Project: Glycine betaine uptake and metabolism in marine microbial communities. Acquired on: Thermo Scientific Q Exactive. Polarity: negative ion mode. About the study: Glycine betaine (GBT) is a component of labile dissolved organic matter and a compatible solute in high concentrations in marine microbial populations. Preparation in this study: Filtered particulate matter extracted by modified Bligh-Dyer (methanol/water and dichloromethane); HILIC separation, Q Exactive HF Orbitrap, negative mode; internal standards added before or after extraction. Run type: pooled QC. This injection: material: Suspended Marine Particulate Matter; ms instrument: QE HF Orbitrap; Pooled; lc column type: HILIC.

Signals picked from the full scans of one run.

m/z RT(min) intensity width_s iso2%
60.984 18.32 9.9e5 8 -
131.035 18.33 8.2e5 5 -
163.062 18.35 8.3e5 8 -
61.000 18.38 1.7e6 26 -
61.017 18.44 8.4e5 8 -
60.982 18.46 1.1e6 6 -
60.983 18.49 1.5e6 23 -
60.967 18.60 1.2e6 8 -
60.983 18.62 1.0e6 6 -
65.013 18.65 1.5e6 5 -
68.013 18.65 1.3e6 4 -
66.009 18.65 1.1e6 5 -
82.029 18.65 1.0e6 4 -
122.035 18.65 1.0e6 4 -
92.024 18.66 1.1e6 5 -
61.001 18.69 1.5e6 6 -
60.988 18.71 7.2e6 17 -
60.983 18.74 1.6e6 13 -
107.035 18.80 3.5e6 11 -
60.983 18.80 1.5e6 19 -
145.051 18.82 1.6e6 11 -
66.009 18.82 1.4e6 5 -
136.051 18.82 1.3e6 8 -
122.035 18.82 1.3e6 5 -
148.051 18.82 1.3e6 9 -
134.035 18.82 8.4e5 6 -
61.000 18.84 1.6e6 30 -
60.996 18.88 7.6e6 29 -
60.984 18.98 1.5e6 9 -
90.970 18.99 1.6e6 10 -
60.983 19.02 1.5e6 9 -
60.988 19.06 7.8e6 10 -
60.870 19.10 8.0e5 40 -
65.013 19.13 2.5e6 4 -
66.009 19.13 1.4e6 7 -
90.970 19.15 1.6e6 25 -
60.008 19.20 2.4e6 215 -
107.035 19.26 4.2e6 4 -
83.024 19.26 3.6e6 5 -
132.056 19.26 2.1e6 4 -
145.051 19.26 1.7e6 4 -
136.051 19.26 1.5e6 6 -
68.013 19.26 1.4e6 5 -
122.035 19.26 1.3e6 7 -
131.035 19.26 1.3e6 9 -
92.024 19.26 1.3e6 5 -
60.967 19.26 1.2e6 8 -
148.051 19.26 1.2e6 4 -
66.009 19.26 1.1e6 7 -
134.035 19.26 1.1e6 5 -
82.029 19.26 1.0e6 5 -
120.056 19.26 9.7e5 10 -
110.035 19.26 8.1e5 4 -
61.017 19.28 1.1e6 7 -
60.967 19.28 1.1e6 5 -
61.001 19.31 1.6e6 22 -
61.017 19.42 8.1e5 7 -
60.988 19.45 7.8e6 9 -
61.001 19.62 1.5e6 19 -
60.988 19.65 7.5e6 17 -
60.984 19.65 1.4e6 17 -
90.970 19.70 1.7e6 40 -
61.000 19.72 1.5e6 27 -
60.967 19.77 1.5e6 5 -
61.017 19.77 8.2e5 8 -
60.983 19.78 1.4e6 18 -
60.996 19.86 7.2e6 34 -
132.056 19.92 1.9e6 8 -
83.024 20.05 3.6e6 4 -
68.013 20.05 1.6e6 4 -
60.983 20.06 1.4e6 5 -
60.984 20.11 1.4e6 15 -
61.001 20.14 1.5e6 42 -
107.035 20.21 3.9e6 10 -
132.056 20.21 2.0e6 10 -
131.035 20.21 1.3e6 6 -
122.035 20.21 1.1e6 9 -
120.056 20.21 9.2e5 10 -
105.045 20.21 8.1e5 8 -
157.051 20.21 8.0e5 8 -
61.115 20.22 8.3e5 101 -
74.993 20.25 2.2e6 441 -
60.983 20.36 1.5e6 11 -
61.000 20.43 1.2e6 14 -
61.017 20.46 8.4e5 7 -
60.983 20.47 1.5e6 6 -
60.967 20.47 1.1e6 7 -
60.996 20.51 7.2e6 19 -
60.983 20.55 1.4e6 10 -
60.967 20.58 8.9e5 6 -
60.988 20.65 7.7e6 36 -
90.970 20.66 1.8e6 71 -
83.024 20.71 5.2e6 6 -
68.013 20.71 2.2e6 6 -
145.051 20.71 2.1e6 13 -
65.013 20.71 1.9e6 9 -
91.029 20.71 1.9e6 13 -
122.035 20.71 1.7e6 6 -
136.051 20.71 1.5e6 10 -
148.051 20.71 1.5e6 6 -
92.024 20.71 1.3e6 9 -
66.009 20.71 1.2e6 6 -
163.062 20.71 1.2e6 14 -
134.035 20.71 1.1e6 6 -
107.024 20.71 1.1e6 5 -
95.024 20.71 1.0e6 5 -
76.987 20.71 9.6e5 5 -
111.055 20.71 8.5e5 4 -
61.000 20.82 1.5e6 26 -
60.870 20.88 7.9e5 22 -
132.056 20.90 1.6e6 11 -
60.983 20.92 1.5e6 9 -
61.002 20.93 8.4e5 6 -
60.996 21.03 7.3e6 24 -
132.056 21.04 1.5e6 19 -
60.983 21.04 1.4e6 8 -
61.000 21.07 1.4e6 27 -
60.983 21.12 1.5e6 4 -
107.036 21.12 1.4e6 6 -
60.988 21.23 7.0e6 19 -
90.970 21.33 1.9e6 5 -
80.964 21.33 1.1e6 42 -
61.001 21.34 1.5e6 22 -
60.967 21.34 1.1e6 9 -
107.035 21.36 3.3e6 23 -
132.056 21.36 1.6e6 12 -
60.983 21.37 1.4e6 13 -
107.036 21.42 1.9e6 6 -
60.996 21.45 7.0e6 15 -
61.017 21.47 9.8e5 4 -
157.015 21.47 8.8e5 199 -
61.001 21.48 1.5e6 4 -
60.984 21.50 1.3e6 6 -
122.035 21.56 2.7e6 5 -
134.035 21.56 1.6e6 5 5
90.009 21.56 1.6e6 5 -
119.024 21.56 1.3e6 5 -
136.051 21.56 1.3e6 5 -
137.035 21.56 1.2e6 5 -
120.019 21.56 1.1e6 5 -
152.046 21.56 9.4e5 5 -
135.944 21.56 8.7e5 4 -
164.046 21.56 8.6e5 6 -
124.051 21.56 8.3e5 5 -
